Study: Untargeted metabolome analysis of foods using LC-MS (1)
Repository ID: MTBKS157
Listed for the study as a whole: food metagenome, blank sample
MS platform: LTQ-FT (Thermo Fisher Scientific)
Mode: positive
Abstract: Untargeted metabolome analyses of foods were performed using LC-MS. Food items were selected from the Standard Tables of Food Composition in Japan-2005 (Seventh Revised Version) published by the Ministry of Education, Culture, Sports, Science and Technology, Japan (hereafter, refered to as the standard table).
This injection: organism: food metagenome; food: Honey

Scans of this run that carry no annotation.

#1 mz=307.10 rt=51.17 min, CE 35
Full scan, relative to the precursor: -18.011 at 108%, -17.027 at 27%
116.9378 3
144.8961 28
162.8928 4
169.0222 5
206.9102 3
210.9854 3
223.0848 6
227.1832 4
229.0609 3
240.9500 4
243.1542 6
247.1415 4
249.3121 6
252.9947 9
260.9880 18
263.1931 4
266.0681 3
271.3031 14
278.7788 4
284.0665 4
289.0494 100
289.9532 8

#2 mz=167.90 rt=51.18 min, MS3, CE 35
79.9857 4
93.9835 6
98.0086 2
108.0542 2
108.8917 5
109.9992 100
112.0601 6
121.9640 10
125.0542 4
126.0573 74
137.9254 15
140.3492 5
149.8912 26

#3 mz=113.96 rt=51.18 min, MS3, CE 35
95.9869 100

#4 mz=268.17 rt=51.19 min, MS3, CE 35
212.1416 100
252.1764 4

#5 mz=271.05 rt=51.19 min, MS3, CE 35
111.0209 42
165.1054 20
197.3376 8
198.6873 27
201.1332 21
209.1141 53
214.0981 16
223.1840 13
224.7923 8
226.3625 29
226.9694 27
228.9986 15
235.0644 34
242.2144 31
253.2368 100

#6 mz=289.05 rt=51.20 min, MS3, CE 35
152.9060 15
169.1083 23
175.1647 25
176.8806 47
193.1843 31
199.6954 28
209.2243 24
225.2860 12
229.0333 37
243.3360 7
246.8427 9
252.8218 9
258.9657 24
261.2238 87
271.1773 100

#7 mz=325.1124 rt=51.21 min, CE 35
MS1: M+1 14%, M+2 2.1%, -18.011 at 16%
126.9065 4
144.8570 5
162.9176 9
180.0437 5
206.1817 2
212.0256 3
216.9146 2
225.1600 2
235.0822 4
240.8577 2
252.9282 7
259.0441 6
262.1769 3
268.1301 74
269.1678 48
271.0382 27
279.0680 2
288.8393 100
307.0892 26
308.3465 5

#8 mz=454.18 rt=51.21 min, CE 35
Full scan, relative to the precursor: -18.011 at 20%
202.0739 4
287.9388 3
348.3654 4
356.2994 3
374.1620 6
390.4397 3
392.2550 6
408.4226 2
418.1920 17
435.3414 5
436.2934 100
437.3571 4

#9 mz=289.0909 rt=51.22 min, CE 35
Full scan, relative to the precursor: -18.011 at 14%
123.0826 7
126.9240 43
128.9546 4
139.8184 2
144.9383 14
152.8846 5
156.8540 3
163.0576 7
180.8401 3
199.1335 8
210.9707 7
214.9881 15
216.8366 5
223.1268 15
224.7422 3
243.1996 11
247.2363 2
252.9707 56
259.1778 8
261.1446 3
271.0233 100
272.1853 4

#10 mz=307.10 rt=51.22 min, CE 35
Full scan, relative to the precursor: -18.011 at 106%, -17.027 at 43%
98.9604 5
144.8897 18
186.0159 3
195.0024 7
210.9279 8
217.0445 10
234.9874 8
243.2509 13
249.2078 3
259.1177 3
261.0462 26
264.9592 12
271.2890 22
272.2368 9
288.0711 8
289.0842 100
290.0984 40
292.1171 11
297.9551 9

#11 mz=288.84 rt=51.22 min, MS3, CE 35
127.1605 14
199.2538 8
221.3336 13
241.0836 38
253.2903 15
271.1090 100

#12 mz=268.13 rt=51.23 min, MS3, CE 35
184.0338 2
212.1219 100
252.1498 8

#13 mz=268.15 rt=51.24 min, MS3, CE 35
212.1632 100
252.0859 7

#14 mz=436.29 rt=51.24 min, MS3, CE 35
156.0513 6
189.9676 14
197.0951 8
202.3017 14
240.3640 13
252.1846 13
253.9858 14
262.3027 11
286.2257 8
310.3218 13
340.3855 8
346.5240 10
362.3350 15
364.3629 43
374.2826 11
376.3482 28
377.2227 11
390.2274 39
392.3784 100
394.1930 50
408.2282 84
418.3291 65

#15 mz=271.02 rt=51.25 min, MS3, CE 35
166.9018 16
194.9682 15
206.2068 40
207.0913 40
209.1639 13
244.2421 23
253.1000 100

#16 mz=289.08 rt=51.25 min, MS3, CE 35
126.9247 29
145.0454 13
159.1322 15
163.1116 26
169.3855 23
173.1931 44
177.2507 10
179.1002 9
206.8578 15
208.1064 16
211.1442 31
213.2229 15
214.7426 11
222.9641 9
225.0698 9
229.0486 16
241.0490 39
243.1633 38
247.0668 13
258.9210 9
261.0434 35
271.0999 100

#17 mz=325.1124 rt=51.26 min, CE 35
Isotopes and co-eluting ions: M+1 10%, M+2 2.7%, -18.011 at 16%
144.8290 3
162.8741 15
193.0144 3
222.7481 4
225.1222 2
235.1810 2
247.0682 4
253.0199 9
258.8201 12
268.1197 69
269.2483 63
270.9977 27
288.8257 100
307.1653 20
308.2633 5

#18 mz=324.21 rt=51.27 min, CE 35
212.0969 4
268.1614 100
306.3696 3

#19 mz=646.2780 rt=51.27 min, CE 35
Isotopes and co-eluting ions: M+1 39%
381.0211 2
400.2620 2
452.2939 35
466.2896 17
470.4170 39
484.3271 100
618.1295 2

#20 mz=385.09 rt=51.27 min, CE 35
203.1218 2
241.0236 3
259.0055 10
264.7750 3
277.0552 31
283.0795 2
294.9618 80
325.0516 92
326.2639 2
336.9583 6
349.0703 44
353.4016 2
355.0813 4
367.1180 100
376.2705 8

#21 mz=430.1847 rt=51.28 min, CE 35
108.8873 3
143.9541 14
161.8230 4
190.0046 100
223.2120 3
312.2752 3
323.0856 4
326.3411 7
359.1910 4
372.3885 6
386.6529 2
395.0501 2
412.3177 10
413.2085 3

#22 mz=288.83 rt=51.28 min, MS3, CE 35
229.3258 25
243.2302 31
253.1695 100
271.1663 64

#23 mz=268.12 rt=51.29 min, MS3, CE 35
212.0838 100
213.1441 9

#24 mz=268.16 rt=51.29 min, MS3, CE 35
212.0776 100
252.1286 6

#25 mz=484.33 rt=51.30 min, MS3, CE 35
176.6033 4
220.0014 36
234.1064 69
251.4235 7
308.3123 71
322.1992 100
334.4914 4
410.2786 12
467.3641 29

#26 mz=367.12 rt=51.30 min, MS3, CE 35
349.0654 100

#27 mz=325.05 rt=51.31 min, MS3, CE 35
124.6950 16
228.9449 10
235.1216 9
264.4794 13
265.0840 41
307.1321 100
315.5273 9

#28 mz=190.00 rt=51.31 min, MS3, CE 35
172.0137 100

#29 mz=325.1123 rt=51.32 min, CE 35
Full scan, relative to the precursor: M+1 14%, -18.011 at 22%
127.0608 3
145.0694 6
162.8623 13
212.1642 2
217.1021 3
235.0171 3
247.0623 7
253.1674 14
259.0293 11
268.1834 76
269.2143 82
271.0504 26
272.3402 3
276.9989 4
279.1266 4
288.2741 35
288.8958 100
307.1727 22

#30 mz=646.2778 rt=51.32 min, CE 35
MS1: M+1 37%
452.3682 60
454.4753 2
466.4608 20
469.5079 4
470.4097 26
481.9510 3
484.3250 100
510.0954 6
589.9911 3
597.3237 2
618.8757 4

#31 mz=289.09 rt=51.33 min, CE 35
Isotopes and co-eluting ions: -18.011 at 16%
122.9286 6
126.9440 59
159.1011 6
169.2058 2
191.1405 2
199.2127 9
213.1667 4
214.0138 3
224.9927 6
229.0944 12
231.9969 8
233.0379 3
235.1853 2
247.0085 23
253.1044 13
253.8593 5
261.1912 6
271.1081 100

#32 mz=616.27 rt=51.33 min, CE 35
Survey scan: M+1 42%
306.2231 5
436.0453 10
436.6854 5
437.4305 7
452.4276 15
454.4280 100
470.2591 11
580.6360 2
598.2838 10

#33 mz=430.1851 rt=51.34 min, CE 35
143.9724 12
171.9570 19
189.9638 100
214.1998 2
304.8625 3
309.8790 4
319.2599 4
326.2647 6
329.3463 7
340.2913 5
356.2426 2
395.1108 3
413.5049 4

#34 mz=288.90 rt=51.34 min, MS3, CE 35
131.1968 24
144.2855 6
145.1462 25
170.8503 23
210.8078 23
211.4248 51
229.3091 6
260.5886 16
271.0408 100

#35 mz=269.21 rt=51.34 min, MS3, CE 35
183.2298 3
212.8275 100
213.4393 12
252.9645 4

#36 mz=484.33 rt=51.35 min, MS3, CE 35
176.9824 10
220.2724 41
234.1041 81
265.0748 3
271.4608 8
277.7805 24
308.2738 100
322.3966 67
466.3321 24
467.3077 61

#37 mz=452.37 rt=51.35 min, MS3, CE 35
170.8047 38
220.3080 100
233.0835 61
234.1277 47
289.4773 17
291.4768 67

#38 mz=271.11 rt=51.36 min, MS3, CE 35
96.9011 73
126.9587 21
169.2070 100
181.0776 17
184.7906 19
193.0848 31
210.6756 25
216.0813 29
235.0372 84
241.2731 41
243.1094 78
253.0175 74

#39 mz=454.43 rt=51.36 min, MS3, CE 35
163.3635 8
204.0594 91
220.0672 90
234.0189 36
251.1830 12
292.2468 100
308.2283 58
318.1192 5
334.2814 22
436.5990 31
437.4458 30

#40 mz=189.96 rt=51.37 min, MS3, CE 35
143.9219 5
171.9829 100

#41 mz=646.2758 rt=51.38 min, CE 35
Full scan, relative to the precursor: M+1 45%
291.3441 3
347.3871 2
452.1028 16
452.7076 9
466.5068 9
469.8878 3
470.5005 14
484.3619 100
628.0736 5

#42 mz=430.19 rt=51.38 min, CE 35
144.0020 13
149.0829 3
190.0831 100
241.1429 3
271.2373 5
316.9562 2
326.2881 9
327.1893 5
340.2394 5
341.2417 2
412.4750 14
413.2036 4
421.1992 6

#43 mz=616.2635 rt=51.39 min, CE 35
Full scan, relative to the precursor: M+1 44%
436.3721 10
452.2247 12
454.3018 100
470.3067 9
490.5603 2
544.0245 3
598.3371 5

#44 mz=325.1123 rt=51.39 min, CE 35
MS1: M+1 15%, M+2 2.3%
145.9518 6
200.0732 7
212.0031 3
215.1453 3
226.1632 5
233.0275 5
235.9467 6
239.8585 3
253.7910 4
259.7361 5
266.9562 3
268.1909 33
269.2911 100
270.2722 26
272.0754 11
280.1132 7
289.9196 56
298.2968 4
307.1321 7
308.1552 41
309.2914 4
317.3125 4

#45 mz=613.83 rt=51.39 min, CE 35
220.1591 10
289.0591 14
365.3706 10
395.2970 49
402.1396 11
452.5151 20
466.1611 12
488.5302 39
502.5494 31
523.3002 68
548.1581 24
551.9537 11
552.5558 50
553.3964 26
570.2341 81
595.3251 100
596.4274 10

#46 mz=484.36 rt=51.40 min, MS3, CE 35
154.9919 10
212.1824 4
219.9659 25
234.2262 82
237.3484 5
247.5841 15
265.1517 4
291.0960 31
305.3214 22
308.2371 87
322.2731 99
454.5927 19
467.2577 100

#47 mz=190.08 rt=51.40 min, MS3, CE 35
143.9337 2
161.9404 3
171.9588 100

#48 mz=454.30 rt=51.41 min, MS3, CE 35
163.1967 3
172.1195 6
204.1868 100
218.2648 7
220.1195 78
274.2015 4
292.2615 67
308.1877 63
436.4737 40
437.2951 21

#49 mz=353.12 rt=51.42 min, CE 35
161.0755 100
211.0385 5
239.1750 6
250.1241 2
263.2072 3
271.0646 2
291.1696 4
293.0576 4
317.2209 4
335.2088 17

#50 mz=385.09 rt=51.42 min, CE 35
251.3123 3
256.0880 3
257.2784 3
258.9546 9
265.0762 5
277.0285 41
294.9046 86
307.0767 8
325.0642 71
336.0350 3
336.9820 9
349.0472 50
366.2523 6
367.0466 100

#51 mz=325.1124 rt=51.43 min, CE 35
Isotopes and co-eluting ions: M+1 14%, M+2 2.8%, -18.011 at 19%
121.1303 4
157.8231 5
191.8618 5
214.7518 22
230.1579 9
233.0567 7
236.8219 18
248.1861 4
260.0046 5
266.1794 4
268.0318 14
269.0950 100
270.3120 17
271.8404 12
272.9321 4
280.1848 20
289.9343 100
298.2923 7
308.2166 50
309.2648 5
311.1190 6
317.2287 12

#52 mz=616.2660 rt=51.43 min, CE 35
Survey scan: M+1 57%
260.1589 3
417.7830 16
435.0967 2
436.4849 33
439.7864 10
452.4079 22
454.3811 100
462.3469 2
554.4282 5
598.3125 24

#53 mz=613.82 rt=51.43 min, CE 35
204.1835 41
374.0296 55
411.2436 19
415.3190 23
428.3621 71
451.2472 100
531.4238 46
595.3758 24
596.3953 58

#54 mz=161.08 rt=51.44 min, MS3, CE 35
132.9822 100

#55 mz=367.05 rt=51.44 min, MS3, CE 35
161.4194 9
211.0431 4
295.2246 7
307.1310 6
319.3206 11
330.7191 9
336.9568 6
339.3113 15
349.1867 100

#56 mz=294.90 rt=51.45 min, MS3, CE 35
177.7325 22
255.0901 28
258.9980 33
276.9642 100

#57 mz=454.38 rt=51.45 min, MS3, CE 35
146.9884 4
155.2041 6
162.9358 18
171.9368 3
198.0670 5
204.1044 36
220.1014 45
274.0896 21
275.2432 4
292.1847 100
334.2970 14
436.8127 24
437.4581 29

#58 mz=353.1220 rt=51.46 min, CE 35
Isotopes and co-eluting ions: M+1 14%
161.0047 100
211.2410 3
263.1271 3
317.2104 6
322.3374 4
334.2534 4
335.2853 23

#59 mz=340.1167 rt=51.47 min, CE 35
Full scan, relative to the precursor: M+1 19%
225.1074 13
266.2566 3
276.1739 3
294.1390 100
312.1719 19
322.0480 75

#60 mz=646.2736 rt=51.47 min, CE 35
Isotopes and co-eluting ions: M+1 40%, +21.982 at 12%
396.4161 15
420.7692 15
452.5120 38
453.4284 69
470.5226 33
471.4236 18
484.2438 23
485.3087 100
557.0120 2
629.3417 23

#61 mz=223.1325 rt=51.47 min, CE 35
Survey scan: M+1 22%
95.0097 3
101.0204 3
129.0844 6
135.1465 9
147.1281 2
156.9111 3
159.0324 3
161.0177 4
162.9697 8
165.0377 44
177.0798 17
181.1700 3
187.1472 26
192.8538 4
194.9672 15
205.1020 100
207.2249 6

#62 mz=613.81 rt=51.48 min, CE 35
232.2726 33
288.6903 20
333.1185 22
411.1851 74
437.8700 55
452.4515 15
468.0887 15
489.3446 32
505.2074 16
523.3313 17
550.1535 10
577.3348 31
584.1868 20
595.5613 100

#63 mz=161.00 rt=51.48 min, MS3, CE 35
105.1369 4
133.0280 100
